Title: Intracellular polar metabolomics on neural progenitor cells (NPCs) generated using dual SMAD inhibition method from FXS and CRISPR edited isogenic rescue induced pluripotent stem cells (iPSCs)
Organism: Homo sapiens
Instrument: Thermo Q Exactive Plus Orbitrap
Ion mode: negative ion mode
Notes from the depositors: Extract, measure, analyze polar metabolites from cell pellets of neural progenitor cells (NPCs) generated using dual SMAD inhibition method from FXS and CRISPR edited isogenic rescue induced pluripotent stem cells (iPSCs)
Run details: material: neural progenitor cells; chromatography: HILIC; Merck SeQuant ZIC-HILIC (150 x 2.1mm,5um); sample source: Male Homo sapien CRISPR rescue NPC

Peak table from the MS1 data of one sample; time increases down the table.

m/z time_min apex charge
106.036 0.16 8.1e4 -
94.976 0.18 7.4e4 -
153.066 0.18 6.8e4 -
125.071 0.20 8.5e4 -
168.049 0.20 6.2e4 -
141.029 0.23 7.5e4 -
188.038 0.23 7.3e4 -
163.050 0.23 6.9e4 -
151.070 0.23 6.7e4 -
192.077 0.23 6.2e4 -
73.016 0.28 6.3e4 -
106.048 0.32 1.0e5 -
154.959 0.32 9.7e4 -
160.070 0.32 9.4e4 -
180.077 0.32 9.4e4 -
214.109 0.32 9.2e4 -
137.054 0.32 7.9e4 -
170.046 0.32 7.9e4 -
226.084 0.32 7.8e4 -
126.030 0.32 7.2e4 -
186.041 0.32 7.0e4 -
84.044 0.32 6.9e4 -
207.088 0.32 6.2e4 -
167.045 0.35 7.0e4 -
150.055 0.35 6.1e4 -
95.984 0.40 9.1e4 -
181.071 0.40 6.5e4 -
138.055 0.42 7.4e4 -
156.056 0.44 3.8e5 -
147.030 0.44 2.7e5 -
230.104 0.44 2.2e5 -
241.084 0.44 2.1e5 -
115.029 0.44 2.0e5 -
172.051 0.44 1.7e5 -
232.084 0.44 1.7e5 -
146.046 0.44 1.5e5 -
170.046 0.44 1.4e5 -
212.057 0.44 1.3e5 -
197.082 0.44 1.2e5 -
123.030 0.44 1.1e5 -
